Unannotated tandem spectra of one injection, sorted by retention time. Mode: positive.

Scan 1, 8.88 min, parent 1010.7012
dominant (>60%): 1010.7026
trace (<5%): 254.2193 / 255.2229 / 298.2467 / 299.2478 / 807.5460 / 989.7182 / 990.7239

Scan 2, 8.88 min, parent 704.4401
dominant (>60%): 704.4396
minor (5-25%): 233.1968 / 277.2238
trace (<5%): 121.0666 / 133.0888 / 147.0850 / 165.0960 / 363.1804 / 407.2181 / 451.2428 / 495.2679 / 623.3939 / 669.4243 / 701.9523

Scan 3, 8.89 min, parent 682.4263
dominant (>60%): 682.4257
trace (<5%): 121.0690 / 147.0840 / 165.0937 / 233.1970 / 277.2238 / 282.1867 / 304.2024 / 363.1865 / 407.2138 / 451.2399 / 495.2718 / 645.4046 / 680.4563

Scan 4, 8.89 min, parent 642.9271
dominant (>60%): 233.1984
major (25-60%): 121.0673 / 133.0910 / 149.0992 / 165.0943 / 175.0992 / 234.2002 / 277.2216 / 333.2081 / 615.3916 / 640.4207
minor (5-25%): 355.2110 / 363.1909 / 615.8943

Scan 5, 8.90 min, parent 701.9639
dominant (>60%): 147.0836 / 233.1949 / 277.2275 / 407.2160
major (25-60%): 117.0953 / 165.0970 / 278.2364 / 451.2433 / 601.3835 / 698.4227 / 699.4449 / 700.3979 / 701.9583

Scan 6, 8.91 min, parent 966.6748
dominant (>60%): 966.6740
trace (<5%): 254.2180 / 255.2226 / 298.2456 / 299.2511 / 763.5244 / 945.6970 / 946.6946 / 947.7068

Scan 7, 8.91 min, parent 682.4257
dominant (>60%): 682.4252
minor (5-25%): 233.1972 / 451.2452
trace (<5%): 121.0667 / 147.0848 / 149.1032 / 277.2252 / 304.2068 / 407.2170 / 408.2170 / 495.2649 / 669.4313 / 679.9514 / 680.4557

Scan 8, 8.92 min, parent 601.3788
dominant (>60%): 601.3795
trace (<5%): 121.0682 / 147.0832 / 165.0936 / 209.1224 / 233.1950 / 234.1972 / 277.2240 / 289.1765 / 311.1914 / 363.1932 / 509.2401 / 571.3715 / 599.4716

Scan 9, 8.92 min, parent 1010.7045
dominant (>60%): 1010.7037
minor (5-25%): 254.2181
trace (<5%): 133.0911 / 255.2213 / 298.2477 / 299.2490 / 807.5497 / 808.5428 / 966.6853 / 989.7292 / 990.7249 / 991.7399 / 1006.6782 / 1007.6756

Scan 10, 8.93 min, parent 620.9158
dominant (>60%): 540.0200
major (25-60%): 478.0021 / 558.0315
minor (5-25%): 289.9506 / 331.9607 / 351.9707 / 393.9809 / 413.9908 / 415.9832 / 455.9982 / 457.9986 / 476.0061 / 541.0226
trace (<5%): 479.0066

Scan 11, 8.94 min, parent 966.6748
dominant (>60%): 966.6743
trace (<5%): 254.2181 / 255.2206 / 277.2231 / 298.2461 / 299.2480 / 763.5260 / 945.6888 / 946.6978

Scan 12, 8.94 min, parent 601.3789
dominant (>60%): 601.3790
trace (<5%): 121.0688 / 147.0839 / 177.1257 / 233.1929 / 277.2253 / 355.2269 / 407.2159 / 451.2404 / 460.2610 / 509.2470 / 545.8311 / 598.4659 / 599.4872

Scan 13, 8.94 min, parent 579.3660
dominant (>60%): 579.3656
trace (<5%): 89.0624 / 121.0677 / 122.0701 / 133.0890 / 147.0851 / 165.0954 / 233.1969 / 267.1632 / 277.2220 / 278.2251 / 311.1916 / 407.2175 / 523.3045

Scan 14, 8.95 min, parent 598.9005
dominant (>60%): 121.0691 / 233.1969 / 407.2136
major (25-60%): 165.0928 / 277.2238 / 451.2467 / 595.4500 / 595.8950 / 596.4479

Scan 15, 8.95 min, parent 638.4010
dominant (>60%): 638.3982
trace (<5%): 121.0673 / 147.0855 / 165.0954 / 233.1983 / 242.8562 / 277.2224 / 363.1852 / 407.2148 / 451.2423 / 452.2462 / 601.3802 / 625.4156 / 635.1743

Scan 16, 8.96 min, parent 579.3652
dominant (>60%): 579.3646
trace (<5%): 121.0689 / 149.0986 / 165.0948 / 233.1960 / 277.2241 / 311.6943 / 333.2052 / 363.1903 / 407.2149 / 451.2438 / 465.2235 / 523.2955 / 549.3610

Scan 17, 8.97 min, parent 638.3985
dominant (>60%): 638.3981
minor (5-25%): 233.1947
trace (<5%): 121.0686 / 149.1008 / 165.0949 / 277.2240 / 363.1920 / 407.2182 / 451.2447 / 495.2677 / 582.8457 / 635.1667 / 636.1673 / 636.4119

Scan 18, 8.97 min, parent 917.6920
dominant (>60%): 254.2183
major (25-60%): 298.2460 / 900.6641
minor (5-25%): 233.1971 / 255.2217 / 277.2244 / 299.2483 / 342.2721 / 386.2977 / 718.4945 / 901.6670 / 902.6696
trace (<5%): 430.3292 / 719.4959

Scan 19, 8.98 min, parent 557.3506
dominant (>60%): 557.3521
trace (<5%): 121.0680 / 147.0858 / 165.0957 / 177.1308 / 223.0701 / 225.0517 / 233.1969 / 267.1655 / 277.2260 / 311.1917 / 451.2413 / 463.2936 / 509.2421

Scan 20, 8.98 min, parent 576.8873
dominant (>60%): 121.0681 / 233.1976 / 277.2245
major (25-60%): 89.0634 / 133.0900 / 147.0867 / 278.2253 / 557.4785
minor (5-25%): 80.9510 / 259.2114 / 451.2400 / 559.3904

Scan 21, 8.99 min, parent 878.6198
dominant (>60%): 878.6194
trace (<5%): 254.2180 / 255.2218 / 298.2466 / 299.2487 / 675.4700 / 857.6403 / 858.6440

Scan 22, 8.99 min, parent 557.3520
dominant (>60%): 557.3510
trace (<5%): 119.0873 / 121.0696 / 147.0834 / 165.0965 / 184.8908 / 233.1980 / 234.1995 / 277.2232 / 286.0145 / 346.7981 / 463.2829 / 501.2820 / 509.2484

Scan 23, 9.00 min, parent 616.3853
dominant (>60%): 616.3854
minor (5-25%): 233.1946 / 478.0053 / 540.0204 / 558.0306
trace (<5%): 121.0661 / 163.1151 / 165.0960 / 277.2244 / 393.9781 / 407.2164 / 413.9835 / 456.0012 / 476.0047

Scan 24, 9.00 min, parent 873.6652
dominant (>60%): 254.2181
major (25-60%): 856.6379
minor (5-25%): 255.2208 / 277.2232 / 298.2459 / 299.2485 / 674.4633 / 857.6411 / 858.6451
trace (<5%): 342.2740 / 386.2995 / 430.3263 / 675.4683 / 744.5088

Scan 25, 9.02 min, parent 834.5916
dominant (>60%): 834.5912
trace (<5%): 254.2172 / 255.2209 / 298.2442 / 814.6144

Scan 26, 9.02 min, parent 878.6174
dominant (>60%): 878.6183
trace (<5%): 254.2191 / 255.2221 / 298.2436 / 857.6373 / 858.6373

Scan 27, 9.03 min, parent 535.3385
dominant (>60%): 535.3375
minor (5-25%): 121.0662 / 282.2888 / 495.3105 / 496.3218
trace (<5%): 80.9507 / 133.0895 / 165.0994 / 233.1962 / 277.2228 / 299.3130 / 532.3691

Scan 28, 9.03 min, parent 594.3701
dominant (>60%): 594.3701
trace (<5%): 121.0688 / 184.8934 / 233.1970 / 242.8511 / 279.2400 / 363.1792 / 407.2115 / 408.2160 / 451.2399 / 520.5179

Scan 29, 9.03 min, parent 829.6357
dominant (>60%): 254.2180
major (25-60%): 298.2459 / 812.6096
minor (5-25%): 255.2211 / 277.2221 / 630.4379 / 631.4418 / 813.6100
trace (<5%): 233.1959 / 299.2480 / 342.2726 / 386.3006 / 700.4810 / 814.6136

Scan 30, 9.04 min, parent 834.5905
dominant (>60%): 834.5904
trace (<5%): 254.2178 / 255.2208 / 298.2457 / 299.2491

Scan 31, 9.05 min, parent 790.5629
dominant (>60%): 790.5635
trace (<5%): 254.2175 / 255.2227

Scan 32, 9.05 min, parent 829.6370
dominant (>60%): 254.2174
major (25-60%): 812.6036
minor (5-25%): 255.2204 / 298.2457 / 630.4356 / 631.4427 / 813.6118 / 827.5458
trace (<5%): 233.1956 / 277.2227 / 299.2477 / 386.2985 / 700.4789 / 814.6138

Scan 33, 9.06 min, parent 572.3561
dominant (>60%): 572.3561
minor (5-25%): 184.8933 / 277.2200 / 339.1986 / 537.4429
trace (<5%): 147.0843 / 161.0978 / 242.8506 / 279.2433 / 514.3542

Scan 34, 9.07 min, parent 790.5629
dominant (>60%): 790.5633
trace (<5%): 254.2179 / 255.2216

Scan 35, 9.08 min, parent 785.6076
dominant (>60%): 254.2177
major (25-60%): 768.5803
minor (5-25%): 255.2211 / 277.2238 / 298.2447 / 586.4081 / 587.4134 / 769.5832
trace (<5%): 233.1966 / 299.2484 / 342.2733 / 386.2984 / 656.4551 / 770.5844

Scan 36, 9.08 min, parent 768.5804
dominant (>60%): 254.2179
major (25-60%): 298.2460 / 586.4078
minor (5-25%): 255.2195 / 277.2238 / 299.2504 / 587.4074 / 768.5823
trace (<5%): 233.1962 / 342.2725 / 386.2980 / 430.3277 / 588.4163 / 656.4509

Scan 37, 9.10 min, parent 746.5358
dominant (>60%): 746.5361
trace (<5%): 254.2175 / 255.2209 / 493.3277

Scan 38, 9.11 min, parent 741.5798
dominant (>60%): 254.2175
major (25-60%): 724.5532
minor (5-25%): 255.2205 / 298.2446 / 542.3836 / 543.3853 / 612.4251 / 725.5547
trace (<5%): 233.1951 / 277.2240 / 299.2493 / 342.2734 / 430.2539 / 613.4288

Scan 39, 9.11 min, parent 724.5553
dominant (>60%): 254.2171
major (25-60%): 298.2441 / 542.3813
minor (5-25%): 255.2218 / 277.2223 / 543.3881 / 724.5521
trace (<5%): 233.1966 / 299.2483 / 342.2667 / 386.3018 / 430.2548 / 612.4240 / 613.4208

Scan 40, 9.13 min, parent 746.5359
dominant (>60%): 746.5358
trace (<5%): 255.2221

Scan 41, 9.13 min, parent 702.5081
dominant (>60%): 702.5083
trace (<5%): 449.2979

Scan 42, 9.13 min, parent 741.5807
dominant (>60%): 254.2173
major (25-60%): 542.3817
minor (5-25%): 255.2200 / 277.2218 / 298.2448 / 543.3837 / 612.4267 / 724.5507 / 725.5526 / 739.4943
trace (<5%): 233.1964 / 299.2489 / 342.2724 / 430.2546

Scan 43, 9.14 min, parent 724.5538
dominant (>60%): 254.2177
major (25-60%): 542.3830
minor (5-25%): 255.2231 / 298.2464 / 543.3807 / 724.5563
trace (<5%): 299.2478 / 430.2511 / 612.4229 / 721.5441

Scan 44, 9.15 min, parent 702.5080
dominant (>60%): 702.5082
trace (<5%): 449.2983

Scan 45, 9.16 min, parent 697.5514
dominant (>60%): 254.2177
major (25-60%): 498.3538
minor (5-25%): 255.2204 / 298.2453 / 386.2263 / 449.2998 / 499.3586 / 568.3997 / 680.5241 / 681.5292
trace (<5%): 277.2233 / 299.2434 / 569.3972 / 682.5329

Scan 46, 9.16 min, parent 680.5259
dominant (>60%): 254.2170
major (25-60%): 498.3535
minor (5-25%): 233.1937 / 255.2190 / 298.2437 / 386.2230 / 499.3574 / 680.5192
trace (<5%): 142.9421 / 299.2452 / 342.2679 / 387.2285 / 568.3928 / 569.4147

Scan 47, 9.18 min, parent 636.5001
dominant (>60%): 254.2172
major (25-60%): 454.3256
minor (5-25%): 255.2212 / 298.2437 / 342.1989 / 455.3298 / 524.3731
trace (<5%): 233.1974 / 277.2193 / 299.2484 / 343.1986 / 633.1614 / 634.1653 / 636.4983

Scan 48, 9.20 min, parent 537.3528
dominant (>60%): 537.3519
minor (5-25%): 282.2858
trace (<5%): 184.8953 / 261.1342 / 281.2961 / 283.2893 / 287.1487 / 299.3137

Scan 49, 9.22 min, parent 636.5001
dominant (>60%): 254.2176
major (25-60%): 454.3262
minor (5-25%): 80.9505 / 255.2214 / 277.2212 / 298.2435 / 342.2007 / 455.3343 / 524.3685 / 599.4251 / 600.4189 / 601.4372 / 633.4782 / 636.4996

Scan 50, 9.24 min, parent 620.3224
dominant (>60%): 540.0178
major (25-60%): 476.0029 / 478.0000 / 558.0280 / 620.3231
minor (5-25%): 213.0530 / 331.9613 / 393.9778 / 398.0837 / 413.9857 / 415.9804 / 455.9977 / 541.0221 / 617.4628

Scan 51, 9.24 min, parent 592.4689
dominant (>60%): 254.2164
major (25-60%): 410.2996
minor (5-25%): 142.9419 / 233.1966 / 255.2198 / 298.1732 / 298.2422 / 299.1726 / 411.3020 / 480.3480 / 589.4565 / 590.4606
trace (<5%): 310.3163 / 412.3058

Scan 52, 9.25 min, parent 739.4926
dominant (>60%): 739.4919
trace (<5%): 164.9267 / 304.1234 / 419.2481 / 669.4338 / 736.5069 / 737.5236

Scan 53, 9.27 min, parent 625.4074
dominant (>60%): 622.0419
major (25-60%): 623.0450
minor (5-25%): 540.0188 / 625.4061
trace (<5%): 331.9615 / 393.9773 / 455.9983 / 476.0035 / 477.9987 / 541.0214 / 558.0275

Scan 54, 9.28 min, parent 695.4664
dominant (>60%): 695.4646
trace (<5%): 321.2445 / 692.5027 / 693.4899

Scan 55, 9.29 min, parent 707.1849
dominant (>60%): 707.1844
minor (5-25%): 223.0713 / 267.0044 / 355.0783 / 356.0782 / 357.0789 / 373.1050
trace (<5%): 224.0695 / 225.0656 / 299.0707 / 300.0718 / 360.0420 / 361.0360 / 431.0986

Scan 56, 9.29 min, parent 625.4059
dominant (>60%): 622.0424
major (25-60%): 623.0457
minor (5-25%): 477.9981 / 540.0175 / 625.4053
trace (<5%): 393.9814 / 415.9836 / 455.9960 / 476.0056 / 541.0195 / 558.0289

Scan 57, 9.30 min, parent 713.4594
dominant (>60%): 713.4613
minor (5-25%): 427.3275 / 710.1833 / 711.1813
trace (<5%): 142.9415 / 623.4188

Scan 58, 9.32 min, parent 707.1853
dominant (>60%): 707.1817
minor (5-25%): 223.0697 / 225.0614 / 355.0758 / 356.0787 / 357.0727 / 431.0947
trace (<5%): 119.0899 / 133.0911 / 299.0700 / 358.0748 / 373.1051 / 419.3350 / 705.5095

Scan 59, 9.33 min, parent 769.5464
dominant (>60%): 769.5511
minor (5-25%): 766.5832
trace (<5%): 599.4684 / 727.4582 / 767.5186 / 767.5900

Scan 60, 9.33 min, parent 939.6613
dominant (>60%): 939.6575
minor (5-25%): 227.2052
trace (<5%): 228.2093 / 935.6985 / 937.6655

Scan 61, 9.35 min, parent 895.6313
dominant (>60%): 895.6308
trace (<5%): 227.2050 / 228.2099 / 234.1956 / 624.4122 / 681.3762 / 757.4932 / 891.6823 / 892.6893 / 893.6351 / 893.6902

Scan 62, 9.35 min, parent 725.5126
dominant (>60%): 725.5111
trace (<5%): 168.1075 / 669.4318 / 722.5118 / 722.5662 / 723.5062 / 723.5542

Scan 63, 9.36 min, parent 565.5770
dominant (>60%): 282.2863 / 310.3174
major (25-60%): 283.2874
minor (5-25%): 164.9249 / 281.3015 / 284.8139 / 299.3111 / 309.3352 / 311.3207 / 327.3453 / 328.3453 / 565.5849
trace (<5%): 206.8950 / 563.4030

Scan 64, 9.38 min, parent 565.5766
dominant (>60%): 282.2852 / 310.3169
minor (5-25%): 281.3004 / 283.2865 / 299.3098 / 309.3313 / 311.3232 / 327.3469 / 565.5771
trace (<5%): 80.9495 / 149.1008 / 184.8918 / 300.3112 / 328.3444

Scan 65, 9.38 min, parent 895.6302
dominant (>60%): 895.6288
minor (5-25%): 227.2034
trace (<5%): 117.0930 / 228.2110 / 623.4150 / 891.6934 / 892.6147 / 892.6835 / 893.6383 / 893.7001

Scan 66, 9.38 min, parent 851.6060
dominant (>60%): 851.6025
trace (<5%): 227.2054 / 228.2092 / 278.2215 / 847.6614 / 848.6512

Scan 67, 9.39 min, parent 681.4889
dominant (>60%): 681.4851
trace (<5%): 142.9456 / 539.5446 / 621.3984 / 623.4190 / 624.4194 / 625.4028 / 643.4355 / 678.4800

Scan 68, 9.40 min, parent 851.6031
dominant (>60%): 851.6035
trace (<5%): 227.2059 / 228.2070 / 229.2100 / 233.1890 / 847.6631 / 849.6466

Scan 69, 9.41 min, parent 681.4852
dominant (>60%): 681.4830
minor (5-25%): 142.9437 / 623.4144 / 624.4166
trace (<5%): 80.9496 / 284.8160 / 621.3937 / 625.4054 / 678.5910 / 679.4338

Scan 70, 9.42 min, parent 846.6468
dominant (>60%): 227.2058
minor (5-25%): 228.2072 / 233.1936 / 277.2215 / 846.6547
trace (<5%): 121.0697 / 215.1447 / 229.2143 / 587.5599 / 623.4252

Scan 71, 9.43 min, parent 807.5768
dominant (>60%): 807.5759
trace (<5%): 227.2063 / 228.2086 / 229.2134 / 804.6165 / 805.6177

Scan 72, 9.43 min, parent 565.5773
dominant (>60%): 282.2852 / 310.3168
major (25-60%): 299.3115 / 327.3433
minor (5-25%): 281.3002 / 283.2892 / 309.3342 / 311.3203 / 328.3476 / 565.5797
trace (<5%): 184.8949 / 242.8549 / 300.3153 / 312.3242

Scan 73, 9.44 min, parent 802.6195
dominant (>60%): 227.2055
minor (5-25%): 228.2095 / 277.2205 / 802.6169
trace (<5%): 121.0670 / 165.0940 / 229.2096 / 233.1936

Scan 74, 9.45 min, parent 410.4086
dominant (>60%): 228.2368
minor (5-25%): 210.2255 / 229.2397
trace (<5%): 211.2299

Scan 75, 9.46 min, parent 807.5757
dominant (>60%): 807.5779
trace (<5%): 227.2056 / 228.2099 / 526.3866 / 601.4346 / 803.6002 / 804.6088 / 805.5750 / 805.6255

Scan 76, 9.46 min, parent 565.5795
dominant (>60%): 282.2858 / 310.3172
minor (5-25%): 281.3009 / 283.2879 / 299.3124 / 309.3318 / 311.3195 / 327.3428 / 328.3481 / 565.5794
trace (<5%): 284.2937 / 300.3168 / 312.3233

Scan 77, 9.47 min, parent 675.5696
dominant (>60%): 357.2854
minor (5-25%): 149.1348 / 161.1376 / 163.1522 / 189.1667 / 221.1584 / 247.1745 / 321.2657 / 355.2748 / 358.2899 / 672.4442 / 672.4999 / 673.4974
trace (<5%): 195.1420

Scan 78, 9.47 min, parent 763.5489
dominant (>60%): 763.5497
trace (<5%): 227.2052 / 228.2078

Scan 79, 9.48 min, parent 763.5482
dominant (>60%): 763.5484
trace (<5%): 227.2043 / 228.2081

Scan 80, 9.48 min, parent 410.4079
dominant (>60%): 228.2369
minor (5-25%): 210.2256 / 229.2396
trace (<5%): 211.2287

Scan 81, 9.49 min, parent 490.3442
dominant (>60%): 490.3473
minor (5-25%): 208.0469
trace (<5%): 90.9791 / 127.0372 / 155.0744 / 359.2107 / 473.3449 / 487.3433

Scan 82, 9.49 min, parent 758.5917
dominant (>60%): 227.2052
minor (5-25%): 228.2089 / 233.1954 / 277.2219 / 758.5896
trace (<5%): 165.0914 / 321.2500

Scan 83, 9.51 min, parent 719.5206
dominant (>60%): 719.5207
trace (<5%): 227.2055 / 228.2071

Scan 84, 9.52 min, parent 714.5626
dominant (>60%): 227.2051
minor (5-25%): 228.2080 / 714.5654
trace (<5%): 165.0919 / 233.1934 / 277.2207 / 414.3138

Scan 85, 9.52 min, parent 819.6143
dominant (>60%): 819.6110
trace (<5%): 216.9235 / 310.2910 / 316.1922 / 515.2009 / 623.4409 / 625.4223 / 817.5031 / 817.6036

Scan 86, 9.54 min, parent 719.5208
dominant (>60%): 719.5212
trace (<5%): 227.2045 / 228.2095 / 581.4610 / 601.4360 / 603.4478 / 625.4275

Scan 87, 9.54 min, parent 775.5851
dominant (>60%): 775.5847
trace (<5%): 309.2814 / 310.2856 / 625.4272 / 681.3892 / 719.5175 / 731.4708 / 773.4573 / 773.5768

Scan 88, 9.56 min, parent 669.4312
dominant (>60%): 227.2050 / 669.4313
minor (5-25%): 228.2074
trace (<5%): 233.1959 / 277.2222 / 357.2897

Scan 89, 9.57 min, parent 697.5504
dominant (>60%): 697.5511
minor (5-25%): 323.2610
trace (<5%): 227.2010 / 355.0803 / 357.2800 / 358.2977 / 397.2767 / 414.3094 / 579.4479 / 625.4316 / 626.4320 / 695.5356

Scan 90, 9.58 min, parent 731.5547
dominant (>60%): 731.5574
trace (<5%): 163.1518 / 249.1872 / 357.2892 / 359.3126 / 613.4355 / 729.4268

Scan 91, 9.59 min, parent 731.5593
dominant (>60%): 731.5580
minor (5-25%): 357.2853
trace (<5%): 149.1342 / 187.1512 / 195.1425 / 222.1628 / 261.1954 / 277.2257 / 358.2868 / 359.3027 / 716.5338 / 729.4276 / 729.5517

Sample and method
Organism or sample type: Homo sapiens
Acquired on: maXis
Preparation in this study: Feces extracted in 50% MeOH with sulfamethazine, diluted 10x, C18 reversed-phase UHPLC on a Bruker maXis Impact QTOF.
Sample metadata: extract: 50% methanol; method: C18 RP-UHPLC, Bruker maXis Impact; clinical group: HIV infection with opioid and methamphetamine addiction; treatment: with buffer; material: feces
Title: SEED - HNRC MIBI HIV fecal samples 04042019
Accession: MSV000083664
